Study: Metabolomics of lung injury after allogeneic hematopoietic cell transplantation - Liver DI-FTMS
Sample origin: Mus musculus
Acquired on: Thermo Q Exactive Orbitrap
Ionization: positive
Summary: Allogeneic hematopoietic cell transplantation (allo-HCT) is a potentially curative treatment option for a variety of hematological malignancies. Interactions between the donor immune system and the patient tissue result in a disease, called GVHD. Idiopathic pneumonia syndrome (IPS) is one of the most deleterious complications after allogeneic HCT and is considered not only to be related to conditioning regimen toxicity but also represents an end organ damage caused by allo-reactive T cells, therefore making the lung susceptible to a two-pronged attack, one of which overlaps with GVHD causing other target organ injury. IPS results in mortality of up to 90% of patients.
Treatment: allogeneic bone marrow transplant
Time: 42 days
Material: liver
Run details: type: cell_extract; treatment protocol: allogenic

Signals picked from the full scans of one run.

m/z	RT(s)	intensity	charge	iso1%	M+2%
906.773	57	7.6e5	-	-	-
875.784	63	1.2e7	-	-	-
780.553	63	2.3e6	-	-	-
953.827	63	6.8e5	-	-	-
782.560	73	1.1e6	-	-	-
879.740	73	8.1e5	-	-	-
817.575	73	5.0e5	-	-	-
905.827	79	2.5e6	-	-	-
846.754	79	2.4e6	-	-	-
800.647	79	1.2e6	-	-	-
915.860	79	5.8e5	-	-	-
613.551	79	5.5e5	-	-	-
919.874	79	5.0e5	-	-	-
203.086	84	5.4e5	-	-	-
910.789	84	5.3e5	-	-	-
752.607	84	5.1e5	-	-	-
173.449	90	1.0e6	-	-	-
800.646	95	1.3e6	-	-	-
770.560	95	1.2e6	-	-	-
833.588	100	3.1e6	-	-	-
871.758	100	3.0e6	-	-	-
801.651	100	1.1e6	-	-	-
818.636	100	5.0e5	-	-	-
445.120	100	5.0e5	-	-	-
743.600	100	4.9e5	-	-	-
794.559	106	6.7e5	-	-	-
788.578	106	4.9e5	-	-	-
953.826	111	6.1e5	-	-	-
906.775	122	8.7e5	-	-	-
783.573	127	1.7e7	-	-	-
836.544	127	5.9e5	-	-	-
920.770	133	2.5e6	-	-	-
823.644	133	8.2e5	-	-	-
778.570	133	4.9e5	-	-	-
800.647	138	1.2e6	-	-	-
912.838	138	9.1e5	-	-	-
724.528	143	4.9e5	-	-	-
871.758	154	3.2e6	-	-	-
838.614	154	2.3e6	-	-	-
896.868	154	6.3e5	1	86	-
846.754	160	2.5e6	-	-	-
772.585	160	5.8e5	-	-	-
932.790	160	5.7e5	-	-	-
918.867	160	5.5e5	-	-	-
777.569	160	5.3e5	-	-	-
203.086	160	4.2e5	-	-	-
875.785	165	1.3e7	-	-	-
833.588	165	3.1e6	-	-	-
848.770	165	2.9e6	-	-	-
920.770	165	2.8e6	-	-	-
905.827	165	2.6e6	-	-	-
824.647	165	1.1e6	-	-	-
879.741	165	9.2e5	-	-	-
906.772	165	8.6e5	-	-	-
930.826	165	6.5e5	-	-	-
787.508	165	6.2e5	-	-	-
790.744	165	5.6e5	-	-	-
903.741	165	5.2e5	-	-	-
505.411	165	5.2e5	-	-	-
794.558	170	6.7e5	-	-	-
404.389	170	6.5e5	-	-	-
793.633	170	6.2e5	-	-	-
742.596	170	5.6e5	-	-	-
852.792	170	5.4e5	-	-	-
815.563	170	5.1e5	-	-	-
613.551	176	5.1e5	-	-	-
783.573	181	1.7e7	-	-	-
902.807	181	4.7e6	-	-	-
781.556	181	1.8e6	-	-	-
801.650	181	1.1e6	-	-	-
823.643	181	9.2e5	-	-	-
861.811	181	8.1e5	-	-	-
917.867	181	6.2e5	-	-	-
786.572	181	5.7e5	-	-	-
845.638	181	5.0e5	-	-	-
676.681	181	4.6e5	-	-	-
914.848	186	8.1e5	-	-	-
880.738	186	7.4e5	-	-	-
371.101	186	5.6e5	-	-	-
770.552	186	4.9e5	-	-	-
953.822	192	6.5e5	-	-	-
235.169	192	6.2e5	-	-	-
921.773	197	2.0e6	-	-	-
839.617	203	1.7e6	-	-	-
914.855	203	5.9e5	-	-	-
781.556	208	1.7e6	-	-	-
634.541	208	5.1e5	-	-	-
833.588	213	3.5e6	-	-	-
770.561	213	1.1e6	-	-	-
930.831	213	7.8e5	-	-	-
798.565	213	6.9e5	-	-	-
896.868	213	6.6e5	-	-	-
662.572	213	5.6e5	-	-	-
782.569	219	2.7e7	1	68	-
875.787	219	1.3e7	-	-	-
871.758	219	3.1e6	-	-	-
848.770	219	2.8e6	-	-	-
946.785	219	1.3e6	-	-	-
800.647	219	1.2e6	-	-	-
791.562	219	9.8e5	-	-	-
862.816	219	9.2e5	-	-	-
906.775	219	8.4e5	-	-	-
831.572	219	7.3e5	-	-	-
777.570	219	6.6e5	-	-	-
905.763	219	6.5e5	-	-	-
817.573	219	5.4e5	-	-	-
824.630	219	5.4e5	-	-	-
776.575	219	5.3e5	-	-	-
910.789	219	5.1e5	-	-	-
954.831	219	5.0e5	-	-	-
840.621	224	1.3e6	-	-	-
742.534	224	7.5e5	-	-	-
780.652	224	5.7e5	-	-	-
905.826	229	2.4e6	-	-	-
895.862	229	8.5e5	-	-	-
787.575	229	6.4e5	-	-	-
865.827	229	5.9e5	-	-	-
888.406	229	5.0e5	-	-	-
790.744	240	4.7e5	-	-	-
863.820	246	7.4e5	-	-	-
932.791	246	5.5e5	-	-	-
953.826	251	6.7e5	-	-	-
913.846	256	8.6e5	-	-	-
897.872	256	4.9e5	-	-	-
871.758	267	3.0e6	-	-	-
848.769	267	2.8e6	-	-	-
780.553	267	2.5e6	-	-	-
921.773	267	2.4e6	-	-	-
911.838	267	9.8e5	-	-	-
895.864	267	8.5e5	-	-	-
908.781	267	5.7e5	-	-	-
794.574	267	5.5e5	-	-	-
933.794	267	5.4e5	-	-	-
801.650	272	1.2e6	-	-	-
791.562	272	1.0e6	-	-	-
823.644	272	1.0e6	-	-	-
906.772	272	9.0e5	-	-	-
371.101	272	5.3e5	-	-	-
822.641	283	1.1e6	-	-	-
770.560	283	1.1e6	-	-	-
871.758	289	2.9e6	-	-	-
846.755	289	2.5e6	-	-	-
668.626	289	5.9e5	-	-	-
852.792	289	4.6e5	-	-	-
875.786	294	1.2e7	-	-	-
879.741	294	9.2e5	-	-	-
845.638	294	6.1e5	-	-	-
445.120	294	5.5e5	-	-	-
783.563	299	1.6e6	-	-	-
862.816	299	7.6e5	-	-	-
824.647	305	9.0e5	-	-	-
891.851	310	1.5e6	-	-	-
822.639	310	1.0e6	-	-	-
881.747	310	5.7e5	-	-	-
877.796	315	1.3e7	-	-	-
902.814	315	5.0e6	-	-	-
833.588	315	3.6e6	-	-	-
848.769	315	3.3e6	-	-	-
780.553	315	2.4e6	-	-	-
926.804	315	1.9e6	-	-	-
800.647	315	1.3e6	-	-	-
791.562	315	1.1e6	-	-	-
801.651	315	1.1e6	-	-	-
861.814	315	9.2e5	-	-	-
862.816	315	9.1e5	-	-	-
914.848	315	9.0e5	-	-	-
794.560	315	8.9e5	-	-	-
913.845	315	8.5e5	-	-	-
912.842	315	8.5e5	-	-	-
905.761	315	7.2e5	-	-	-
931.779	315	6.9e5	-	-	-
815.563	315	6.1e5	-	-	-
798.564	315	6.0e5	-	-	-
933.788	315	5.5e5	-	-	-
836.544	315	5.3e5	-	-	-
316.212	315	5.3e5	-	-	-
919.872	315	5.2e5	-	-	-
819.593	315	5.1e5	-	-	-
634.541	315	5.0e5	-	-	-
770.559	321	9.5e5	-	-	-
741.593	321	5.7e5	-	-	-
173.449	326	6.4e5	-	-	-
929.828	332	9.3e5	-	-	-
800.647	337	1.3e6	-	-	-
915.860	337	6.7e5	-	-	-
932.788	337	5.7e5	-	-	-
888.406	337	5.2e5	-	-	-
787.575	337	4.7e5	-	-	-
775.568	342	6.3e5	-	-	-
445.120	342	4.9e5	-	-	-
921.773	348	2.4e6	-	-	-
822.641	348	1.1e6	-	-	-
724.528	348	5.7e5	-	-	-
344.228	348	5.5e5	-	-	-
848.769	353	2.8e6	-	-	-
840.621	353	1.2e6	-	-	-
906.775	353	8.7e5	-	-	-
863.820	353	7.7e5	-	-	-
880.744	353	7.6e5	-	-	-
953.826	353	6.5e5	-	-	-
918.868	353	5.2e5	-	-	-
817.574	353	5.0e5	-	-	-
891.851	358	1.4e6	-	-	-
529.462	358	6.4e5	-	-	-
823.644	364	9.6e5	-	-	-
895.859	364	7.4e5	-	-	-
896.868	364	6.9e5	-	-	-
790.744	369	5.2e5	-	-	-
902.810	375	3.9e6	-	-	-
902.798	375	3.0e6	-	-	-
794.559	385	6.4e5	-	-	-
800.647	391	1.1e6	-	-	-
304.248	391	5.3e5	-	-	-
476.307	396	4.9e5	-	-	-
796.567	396	4.3e5	-	-	-
833.588	407	3.1e6	-	-	-
890.847	407	2.1e6	-	-	-
781.557	407	1.5e6	-	-	-
926.816	407	1.4e6	-	-	-
823.644	407	8.7e5	-	-	-
791.562	412	8.9e5	-	-	-
862.817	412	7.7e5	-	-	-
932.790	412	4.7e5	-	-	-
932.790	423	6.3e5	-	-	-
815.563	423	4.8e5	-	-	-
921.773	428	2.3e6	-	-	-
883.824	428	2.1e6	-	-	-
821.638	428	1.2e6	-	-	-
770.560	428	1.0e6	-	-	-
906.774	428	8.4e5	-	-	-
914.849	428	7.2e5	-	-	-
881.748	428	5.8e5	-	-	-
742.596	428	5.6e5	-	-	-
671.644	428	5.4e5	-	-	-
845.638	428	4.9e5	-	-	-
777.575	428	4.8e5	-	-	-
932.821	450	4.1e5	-	-	-
875.789	455	1.1e7	-	-	-
871.758	455	2.9e6	-	-	-
848.770	455	2.7e6	-	-	-
926.816	455	1.2e6	-	-	-
801.651	455	1.1e6	-	-	-
824.646	455	9.9e5	-	-	-
910.838	455	9.8e5	-	-	-
823.642	455	8.5e5	-	-	-
862.815	455	7.9e5	-	-	-
905.761	455	5.8e5	-	-	-
794.559	455	5.7e5	-	-	-
203.086	455	4.9e5	-	-	-
798.565	455	4.9e5	-	-	-
793.633	455	4.8e5	-	-	-
501.357	455	4.7e5	-	-	-
890.841	461	2.1e6	-	-	-
914.851	461	8.4e5	-	-	-
913.853	461	6.9e5	-	-	-
613.551	461	5.5e5	-	-	-
788.578	461	4.9e5	-	-	-
920.770	466	2.5e6	-	-	-
782.560	477	1.1e6	-	-	-
822.640	482	1.1e6	-	-	-
770.559	487	9.3e5	-	-	-
863.819	487	6.2e5	-	-	-
777.575	487	5.3e5	-	-	-
235.169	487	4.9e5	-	-	-
833.588	493	3.0e6	-	-	-
932.790	493	6.4e5	-	-	-
930.815	493	6.0e5	-	-	-
875.783	498	1.3e7	-	-	-
783.573	504	1.7e7	-	-	-
846.755	504	2.8e6	-	-	-
920.770	504	2.7e6	-	-	-
921.773	504	2.6e6	-	-	-
861.814	504	9.1e5	-	-	-
824.647	504	8.8e5	-	-	-
905.761	504	7.6e5	-	-	-
906.772	504	7.5e5	-	-	-
931.842	504	6.6e5	-	-	-
775.568	504	5.8e5	-	-	-
838.559	504	5.6e5	-	-	-
796.567	504	5.4e5	-	-	-
794.636	504	4.9e5	-	-	-
871.758	509	3.1e6	-	-	-
791.562	509	9.5e5	-	-	-
823.644	509	7.9e5	-	-	-
930.832	509	6.3e5	-	-	-
804.661	509	5.8e5	-	-	-
772.585	509	5.1e5	-	-	-
304.248	509	4.8e5	-	-	-
905.827	514	2.8e6	-	-	-
926.798	514	1.6e6	-	-	-
173.449	514	1.2e6	-	-	-
896.868	514	6.5e5	-	-	-
953.826	514	5.6e5	-	-	-
798.564	514	4.6e5	-	-	-
911.844	520	1.0e6	-	-	-
832.565	520	6.5e5	-	-	-
852.792	520	5.0e5	-	-	-
823.643	530	8.7e5	-	-	-
871.758	536	2.8e6	-	-	-
791.562	536	9.9e5	-	-	-
906.775	536	8.1e5	-	-	-
914.852	536	7.3e5	-	-	-
920.770	547	2.5e6	-	-	-
801.651	552	1.0e6	-	-	-
888.406	552	4.9e5	-	-	-
910.789	552	4.7e5	-	-	-
824.647	557	9.6e5	-	-	-
913.845	557	7.9e5	1	91	-
879.740	557	7.6e5	1	79	-
903.741	557	5.1e5	-	-	-
848.768	563	2.6e6	-	-	-
823.643	563	9.6e5	-	-	-
794.560	563	6.4e5	-	-	-
724.528	568	5.6e5	-	-	-
877.796	573	1.2e7	-	-	-
880.743	573	7.2e5	-	-	-
671.644	579	5.5e5	-	-	-
921.773	590	2.2e6	-	-	-
801.650	590	1.1e6	-	-	-
933.789	590	5.6e5	-	-	-
783.573	595	1.6e7	-	-	-
890.838	595	2.4e6	1	69	-
270.279	595	5.8e5	-	-	-
902.816	600	4.4e6	-	-	-
846.754	600	2.6e6	-	-	-
781.557	600	1.7e6	-	-	-
815.700	600	7.6e5	-	-	-
794.559	600	6.0e5	-	-	-
930.848	600	5.3e5	-	-	-
777.573	606	5.6e5	-	-	-
787.575	606	5.4e5	-	-	-
881.748	606	5.4e5	-	-	-
